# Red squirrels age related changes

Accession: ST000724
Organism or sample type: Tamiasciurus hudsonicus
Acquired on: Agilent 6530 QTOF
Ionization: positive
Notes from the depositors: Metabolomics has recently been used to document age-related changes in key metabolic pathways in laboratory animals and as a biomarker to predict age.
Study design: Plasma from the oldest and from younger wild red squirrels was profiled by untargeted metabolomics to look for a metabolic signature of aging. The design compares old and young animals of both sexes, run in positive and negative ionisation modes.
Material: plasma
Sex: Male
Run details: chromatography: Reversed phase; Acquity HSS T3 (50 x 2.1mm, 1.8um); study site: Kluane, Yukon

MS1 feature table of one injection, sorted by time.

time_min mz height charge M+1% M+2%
22.28 421.763 3.6e3 - - -
22.28 622.372 3.5e3 1 45 -
22.28 817.571 3.3e3 - - -
22.28 356.229 3.3e3 - - -
22.28 276.633 1.4e4 2 30 -
22.28 570.354 9.5e3 - - -
22.28 275.634 6.7e3 2 46 -
22.28 277.632 6.7e3 - - -
22.28 297.649 3.9e3 - - -
22.28 598.266 3.3e3 - - -
22.29 610.371 2.0e4 1 35 -
22.29 524.800 1.6e4 2 85 -
22.29 771.964 1.5e4 2 84 -
22.29 765.985 1.2e4 2 86 -
22.29 770.962 5.6e3 2 130 -
22.29 522.797 4.8e3 - - -
22.32 478.326 7.1e3 - - -
22.33 949.625 1.5e4 1 59 18
22.33 775.984 6.3e3 2 98 -
22.33 971.608 5.0e3 - - -
22.34 297.147 1.1e4 - - -
22.34 528.322 9.9e3 2 50 -
22.34 277.216 8.7e3 1 30 -
22.34 975.640 6.0e3 1 51 -
22.34 476.276 5.8e3 - - -
22.34 298.146 4.4e3 - - -
22.34 537.308 4.2e3 2 56 -
22.34 538.312 3.5e3 - - -
22.34 796.971 3.3e3 2 100 -
22.34 778.993 3.1e3 2 84 -
22.35 580.352 9.9e3 1 44 -
22.35 787.985 6.8e3 2 107 -
22.35 468.346 3.9e3 - - -
22.35 790.990 3.2e3 2 106 -
22.35 297.239 3.0e3 - - -
22.36 540.320 1.9e4 2 53 -
22.36 480.309 1.5e4 - - -
22.36 549.328 7.1e3 - - -
22.36 549.808 4.4e3 - - -
22.36 321.242 4.1e3 - - -
22.36 634.374 3.4e3 1 48 -
22.37 858.580 9.8e3 1 55 47
22.37 301.641 7.4e3 2 32 -
22.37 874.572 6.4e3 1 57 -
22.37 565.328 5.8e3 - - -
22.37 564.330 4.9e3 - - -
22.37 573.321 3.8e3 2 57 -
22.37 574.318 3.1e3 2 62 -
22.38 616.357 1.5e4 1 39 -
22.38 504.312 1.4e4 1 45 -
22.38 816.569 1.1e4 1 50 -
22.38 534.348 1.0e4 - - -
22.38 341.266 1.0e4 - - -
22.38 316.665 9.8e3 2 35 -
22.38 862.547 5.6e3 1 40 -
22.38 325.652 5.2e3 - - -
22.38 462.297 3.8e3 - - -
22.38 856.542 3.3e3 - - -
22.38 589.338 3.1e3 - - -
22.38 676.416 1.7e4 1 40 30
22.38 317.246 1.4e4 1 21 -
22.38 698.401 1.1e4 - - -
22.38 331.224 8.8e3 1 24 -
22.38 140.994 7.4e3 - - -
22.38 750.448 5.9e3 1 44 52
22.38 708.433 4.5e3 1 48 -
22.38 832.555 4.1e3 - - -
22.38 556.337 4.0e3 - - -
22.39 184.985 2.0e4 1 7 40
22.39 385.292 2.0e4 1 23 -
22.39 84.960 1.9e4 - - -
22.39 718.426 1.8e4 1 42 -
22.39 704.413 1.5e4 1 39 -
22.39 145.954 1.1e4 - - -
22.39 592.336 1.1e4 - - -
22.39 740.412 1.0e4 - - -
22.39 720.439 9.0e3 1 36 -
22.39 660.415 8.5e3 1 51 -
22.39 850.517 8.5e3 - - -
22.39 141.959 8.3e3 - - -
22.39 706.422 7.6e3 1 41 -
22.39 868.529 7.3e3 1 50 -
22.39 714.416 6.9e3 1 49 60
22.39 644.386 6.6e3 1 53 -
22.39 690.406 6.4e3 - - -
22.39 622.375 6.4e3 1 44 -
22.39 760.441 6.1e3 1 51 -
22.39 866.520 6.1e3 1 47 -
22.39 846.535 5.5e3 - - -
22.39 894.540 5.4e3 1 49 54
22.39 730.432 5.3e3 1 51 -
22.39 892.528 5.3e3 - - -
22.39 864.510 5.3e3 1 61 -
22.39 684.413 5.2e3 - - -
22.39 884.538 5.1e3 1 65 -
22.39 674.400 5.0e3 1 47 -
22.39 694.422 4.8e3 - - -
22.39 742.429 4.7e3 - - -
22.39 890.521 4.3e3 1 66 -
22.39 772.442 4.2e3 1 54 -
22.39 746.444 3.8e3 1 51 -
22.39 764.452 3.7e3 - - -
22.39 269.247 3.6e3 - - -
22.39 734.436 3.5e3 1 52 89
22.39 142.990 3.2e3 - - -
22.39 882.533 3.2e3 1 61 -
22.39 101.965 3.1e3 - - -
22.39 908.528 3.1e3 - - -
22.39 552.328 3.1e3 - - -
22.40 528.332 1.5e4 - - -
22.40 682.425 1.5e4 - - -
22.40 834.581 1.4e4 1 62 -
22.40 658.371 1.2e4 1 36 -
22.40 692.412 1.1e4 1 44 -
22.40 529.344 1.1e4 - - -
22.40 335.255 7.7e3 - - -
22.40 852.528 6.4e3 1 53 36
22.40 375.251 5.0e3 - - -
22.40 280.262 4.6e3 - - -
22.40 553.330 3.8e3 2 59 -
22.40 537.317 3.6e3 - - -
22.41 528.817 4.5e3 - - -
22.41 543.322 3.9e3 - - -
22.41 609.387 3.5e3 - - -
22.41 272.665 3.4e3 - - -
22.42 473.345 1.5e4 1 30 -
22.42 288.641 7.7e3 - - -
22.42 548.812 4.9e3 - - -
22.42 468.386 3.9e3 - - -
22.43 810.986 1.3e4 2 87 -
22.43 517.371 1.2e4 - - -
22.43 805.007 1.1e4 2 87 -
22.43 809.489 3.2e3 2 147 -
22.43 549.315 9.6e3 2 48 -
22.43 504.340 4.9e3 - - -
22.44 561.393 1.1e4 1 31 -
22.45 354.410 1.4e4 1 29 -
22.45 290.640 1.0e4 - - -
22.45 842.585 8.6e3 1 53 -
22.45 605.423 8.0e3 - - -
22.45 780.976 3.7e3 1 55 -
22.46 649.444 5.7e3 - - -
22.46 520.806 5.6e3 - - -
22.46 970.670 5.2e3 1 58 -
22.46 560.338 4.7e3 - - -
22.46 355.281 3.4e3 - - -
22.46 617.282 3.3e3 - - -
22.47 606.358 6.4e3 - - -
22.47 536.360 5.3e3 - - -
22.47 449.322 4.0e3 - - -
22.48 141.959 7.0e3 - - -
22.48 329.676 3.7e3 - - -
22.48 333.241 1.8e4 - - -
22.48 186.981 8.2e3 - - -
22.48 99.969 8.2e3 - - -
22.48 610.374 7.0e3 1 35 -
22.48 824.500 4.4e3 - - -
22.48 267.645 3.2e3 - - -
22.48 116.986 3.2e3 - - -
22.49 518.323 1.5e4 1 36 -
22.49 84.960 1.5e4 - - -
22.49 357.241 1.4e4 1 25 -
22.49 644.391 1.0e4 - - -
22.49 806.485 7.6e3 1 49 73
22.49 766.439 7.5e3 1 47 -
22.49 335.256 7.4e3 1 21 -
22.49 698.427 5.8e3 - - -
22.49 643.374 4.2e3 - - -
22.49 351.249 3.6e3 - - -
22.49 521.342 3.6e3 - - -
22.49 432.740 3.1e3 - - -
22.49 321.238 3.1e3 - - -
22.50 826.520 1.9e4 1 50 -
22.50 367.190 1.8e4 1 22 40
22.50 572.369 1.5e4 1 38 -
22.50 708.442 1.4e4 1 43 -
22.50 642.374 9.6e3 1 45 -
22.50 702.431 9.0e3 - - -
22.50 632.384 8.7e3 1 44 -
22.50 680.440 8.6e3 1 42 -
22.50 308.192 8.0e3 - - -
22.50 752.459 7.2e3 1 49 -
22.50 267.164 5.9e3 - - -
22.50 664.418 5.8e3 - - -
22.50 326.163 5.8e3 - - -
22.50 626.395 5.3e3 1 56 -
22.50 719.446 4.6e3 - - -
22.50 654.395 4.4e3 - - -
22.50 711.417 3.1e3 - - -
22.50 747.451 3.1e3 - - -
22.51 712.432 1.0e4 1 47 -
22.51 438.298 8.2e3 - - -
22.51 578.372 5.2e3 - - -
22.51 307.226 3.9e3 - - -
22.51 595.354 3.3e3 - - -
22.52 535.331 9.6e3 2 44 -
22.52 784.466 5.8e3 1 49 -
22.52 460.776 5.3e3 - - -
22.52 989.674 3.5e3 - - -
22.52 650.407 3.3e3 - - -
